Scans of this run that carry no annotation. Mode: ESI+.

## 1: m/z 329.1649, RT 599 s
90.9769;49
95.0153;45
117.0384;59
155.1413;43
162.9113;55
283.1613;100
292.2675;42
327.1421;65
327.2154;68
327.2728;43

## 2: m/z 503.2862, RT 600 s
135.0334;5
151.0100;5
179.9114;5
336.9890;6
360.3098;7
389.1826;7
457.2711;13
501.3367;21
501.3883;19
503.2853;100

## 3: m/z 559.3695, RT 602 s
87.0425;68
157.1245;44
175.1327;50
203.1333;100
205.0736;47
302.9568;55
515.3112;77
516.3171;53
557.3683;89
557.4196;76

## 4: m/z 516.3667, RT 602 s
134.0911;15
205.1696;24
268.2969;16
285.2654;17
347.1785;15
379.1964;19
417.2327;17
469.3175;21
513.3799;31
516.3596;100

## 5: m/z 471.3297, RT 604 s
80.9490;10
81.0688;5
98.9158;5
107.9704;6
186.0413;7
225.8840;5
289.1204;5
386.9879;11
469.3402;14
471.3327;100

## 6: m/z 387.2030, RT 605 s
105.0728;3
112.9589;3
164.9135;3
191.0850;3
218.0493;3
218.9956;5
341.1914;10
342.2035;3
385.2592;22
387.1996;100

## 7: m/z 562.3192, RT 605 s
226.9505;8
282.2778;19
299.3085;17
310.3077;10
327.3411;9
515.3189;28
559.3823;100
559.5173;63
560.3846;27
560.5240;35

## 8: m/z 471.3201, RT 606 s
133.1007;78
135.0004;81
135.1152;78
172.0346;91
263.1435;84
285.2571;75
304.9792;72
318.7826;100
468.3210;100
469.1858;87

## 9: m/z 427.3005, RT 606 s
80.9476;4
82.9450;6
90.9770;11
190.8972;9
258.8921;11
270.2340;4
319.3054;7
383.9091;5
425.4660;5
427.2998;100

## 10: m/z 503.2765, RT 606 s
100.0719;6
263.1651;7
443.3035;7
457.2838;17
485.3800;7
499.6699;8
500.3427;6
501.3183;11
501.3806;7
503.2821;100

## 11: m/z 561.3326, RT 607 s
190.8980;7
282.2819;7
310.3157;8
457.2780;7
458.2835;6
515.3147;10
558.5141;7
559.3779;100
559.5196;44
561.3249;94

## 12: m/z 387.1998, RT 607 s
117.9594;3
164.0048;3
164.9202;3
177.0202;3
190.8654;4
341.1922;10
385.2571;31
385.2895;15
385.3493;7
387.1985;100

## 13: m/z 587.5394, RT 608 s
90.9777;38
117.1009;33
132.8516;30
229.1453;35
266.9377;30
274.1239;33
558.0228;100
561.3600;46
565.0455;42
585.6190;35

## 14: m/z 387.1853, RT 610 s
193.0750;18
259.9934;12
299.1518;14
304.9729;11
313.1645;12
318.9963;15
341.1856;32
369.2447;10
385.2548;100
385.2883;54

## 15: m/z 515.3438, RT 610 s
141.1632;65
176.1310;70
181.9531;100
190.9015;77
254.0224;72
289.1225;77
345.2256;65
437.2160;74
450.9796;65
456.9834;65

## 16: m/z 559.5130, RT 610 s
82.9425;11
186.0274;11
255.0620;9
363.2004;9
371.1953;13
397.2462;10
513.3790;12
515.3184;20
557.5131;21
559.5171;100

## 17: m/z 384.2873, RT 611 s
87.0443;43
128.1103;52
147.0999;50
157.0893;60
180.0487;50
180.1377;77
186.8326;45
190.9761;52
338.3434;77
382.2491;100

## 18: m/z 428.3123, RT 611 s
90.9770;100
156.9877;25
175.0029;20
179.0674;28
207.1408;24
222.9753;27
286.1312;23
370.1011;40
386.2617;19
421.3569;19

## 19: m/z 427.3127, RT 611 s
115.9593;33
171.1422;38
200.9783;36
205.0911;35
259.0983;42
323.9618;54
379.2350;42
425.2160;100
425.2928;71
425.4201;54

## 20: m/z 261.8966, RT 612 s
135.0831;82
160.9813;100
180.9487;79
204.1367;48
261.8955;76

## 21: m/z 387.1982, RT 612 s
159.1155;3
196.0646;3
248.1781;3
299.1833;3
341.1944;16
355.2437;4
373.8405;3
385.2530;31
385.2958;7
387.1983;100

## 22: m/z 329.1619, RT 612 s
158.9670;6
163.0002;4
212.8745;3
230.8952;4
243.1673;4
255.1192;3
283.1525;4
285.1786;4
327.2195;4
329.1578;100

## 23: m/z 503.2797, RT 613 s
106.0713;4
135.1221;4
165.0193;6
171.0635;4
320.8744;4
337.2339;4
457.2787;9
501.3214;17
501.3815;7
503.2831;100

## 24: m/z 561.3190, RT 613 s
282.2789;10
299.2982;6
310.3062;6
392.3857;5
515.3127;13
516.3240;7
559.2692;5
559.3768;54
559.5147;43
561.3242;100

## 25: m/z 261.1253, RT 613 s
80.9474;73
90.9750;83
116.9753;68
192.8774;44
200.1231;66
228.8929;78
233.9013;51
238.8742;100

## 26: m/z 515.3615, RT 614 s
140.0739;3
157.0129;4
253.1399;4
378.9062;3
467.3160;3
490.8110;5
512.5008;3
513.1893;5
513.3371;8
515.3540;100

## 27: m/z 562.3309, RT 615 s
226.9519;9
282.2744;7
299.3052;5
310.3082;13
515.3209;12
559.3804;100
559.5157;27
560.3815;39
560.5214;17
562.3271;30

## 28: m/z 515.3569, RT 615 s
90.9791;4
176.0367;3
178.0512;3
203.0512;4
256.2691;4
347.2428;3
411.2727;3
474.9758;4
512.4060;4
515.3523;100

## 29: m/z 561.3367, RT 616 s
205.0407;7
229.0429;6
282.2804;19
310.3068;16
327.3300;8
430.6686;8
515.3203;20
559.3124;6
559.3826;100
559.5165;57

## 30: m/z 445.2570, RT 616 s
141.0560;10
161.0795;19
186.0475;11
240.1814;12
341.1993;11
345.2066;16
355.0840;15
399.2305;55
443.3271;100
443.6913;16

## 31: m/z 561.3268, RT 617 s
215.1960;9
310.3050;7
513.3695;10
515.3222;12
517.3220;7
524.2568;5
544.8167;5
559.3793;96
559.5175;60
561.3259;100

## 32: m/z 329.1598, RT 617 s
90.9775;12
137.9633;4
158.9638;6
159.9978;5
163.0994;4
165.1177;5
235.8966;4
281.9138;5
305.7514;4
329.1585;100

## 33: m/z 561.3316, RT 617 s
158.9662;6
226.1122;5
265.1612;5
282.2791;8
310.3125;7
399.2513;4
515.3192;7
559.3812;73
559.5161;41
561.3245;100

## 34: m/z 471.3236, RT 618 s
117.9567;4
132.9859;4
171.1381;5
203.9325;3
251.0459;4
273.0699;4
336.9816;4
432.9666;8
469.1955;5
471.3288;100

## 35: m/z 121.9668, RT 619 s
121.9654;100
122.0615;5
122.1017;11

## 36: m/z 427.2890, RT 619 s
80.9472;79
146.0810;79
156.1076;91
181.9468;79
201.0237;97
225.1534;67
258.8946;85
259.9791;100
341.1942;70
344.1631;61

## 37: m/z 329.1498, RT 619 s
91.9803;76
98.0706;97
181.0448;91
201.1107;100
216.1229;76
225.1159;97
230.8848;71
242.0788;79
327.1186;79
327.2036;62

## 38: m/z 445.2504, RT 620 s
226.9059;39
233.0785;28
289.0847;48
399.2348;100
401.0074;29
427.1376;27
443.2382;36
443.2653;32
443.2955;37
443.3408;60

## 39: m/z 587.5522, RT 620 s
80.9486;16
197.2289;7
242.1486;7
265.1470;6
356.3744;6
547.0034;7
563.3396;7
583.8973;7
585.4312;7
587.5482;100

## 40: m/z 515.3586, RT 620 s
108.0864;6
281.0000;7
297.1642;5
349.1305;5
398.8115;5
411.2873;6
470.3158;5
512.3624;5
513.3821;7
515.3549;100

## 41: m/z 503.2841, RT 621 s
181.9465;2
196.0880;3
284.3363;3
301.1448;3
312.2702;2
358.2535;5
457.2841;11
501.3161;8
501.3693;4
503.2850;100

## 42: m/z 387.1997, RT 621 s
107.9687;5
200.7650;7
283.1517;9
341.1926;8
343.2058;6
382.6861;5
385.2088;6
385.2559;57
385.3046;15
387.2001;100

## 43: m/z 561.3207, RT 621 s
282.2837;7
310.3174;9
411.2790;5
515.3073;8
516.3118;9
516.9205;5
534.1876;5
559.3809;91
559.5204;66
561.3210;100

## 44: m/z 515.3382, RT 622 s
158.9686;38
170.0201;51
314.0925;65
351.1089;48
439.0681;54
443.3351;52
467.3881;54
510.5967;48
512.5094;100
513.3912;65

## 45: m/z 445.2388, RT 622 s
161.1149;6
171.0295;7
217.9405;7
252.0520;6
328.0519;5
340.2302;5
399.2410;20
443.2145;7
443.3347;38
445.2407;100

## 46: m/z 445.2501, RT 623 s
89.0587;33
200.1311;35
353.1862;40
353.6824;61
364.9804;26
399.2325;92
400.2410;63
443.1993;36
443.3002;57
443.3288;100

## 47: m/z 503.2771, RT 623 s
156.9544;5
176.0748;7
399.2276;5
457.2753;9
458.2833;8
484.4089;5
501.2196;5
501.3409;15
501.3805;10
503.2840;100

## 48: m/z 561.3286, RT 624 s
145.9631;3
226.9554;4
515.3146;8
549.8445;4
558.4014;4
559.1202;5
559.3824;100
559.5184;52
559.5996;4
561.3271;91

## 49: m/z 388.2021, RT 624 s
128.9858;44
168.0833;50
295.1875;66
333.1419;45
341.1920;100
342.2004;81
343.9741;45
385.2645;45
386.2540;66
386.2925;48

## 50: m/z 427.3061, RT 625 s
90.9795;11
189.0230;6
206.1610;4
240.1440;4
311.2968;5
325.0268;4
355.8129;5
425.2944;11
425.4883;5
427.3035;100

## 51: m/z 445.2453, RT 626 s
341.1917;5
371.2277;5
385.3735;6
399.2379;20
400.2371;15
443.1452;6
443.2267;5
443.2982;15
443.3371;21
445.2432;100

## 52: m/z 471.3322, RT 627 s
135.1135;3
166.1674;6
203.0351;2
240.0158;3
289.1870;3
325.1323;3
425.2876;3
431.0223;3
469.4215;3
471.3284;100

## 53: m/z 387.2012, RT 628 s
146.9120;4
337.0001;4
339.3503;4
341.1674;4
341.1988;4
342.1956;4
371.2282;7
372.2161;4
385.2581;33
387.1964;100

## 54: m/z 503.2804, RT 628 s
80.9495;5
83.0862;5
316.8200;4
337.2215;6
388.8608;6
457.2706;16
500.3241;4
501.3478;8
501.3859;6
503.2845;100

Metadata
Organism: Homo sapiens
Instrument: maXis
Preparation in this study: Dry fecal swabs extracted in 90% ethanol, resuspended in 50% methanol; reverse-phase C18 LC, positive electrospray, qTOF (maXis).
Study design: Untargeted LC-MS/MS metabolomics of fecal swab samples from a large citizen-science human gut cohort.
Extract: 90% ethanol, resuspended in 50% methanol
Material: feces
Project: AmericanGut3K dataset
MassIVE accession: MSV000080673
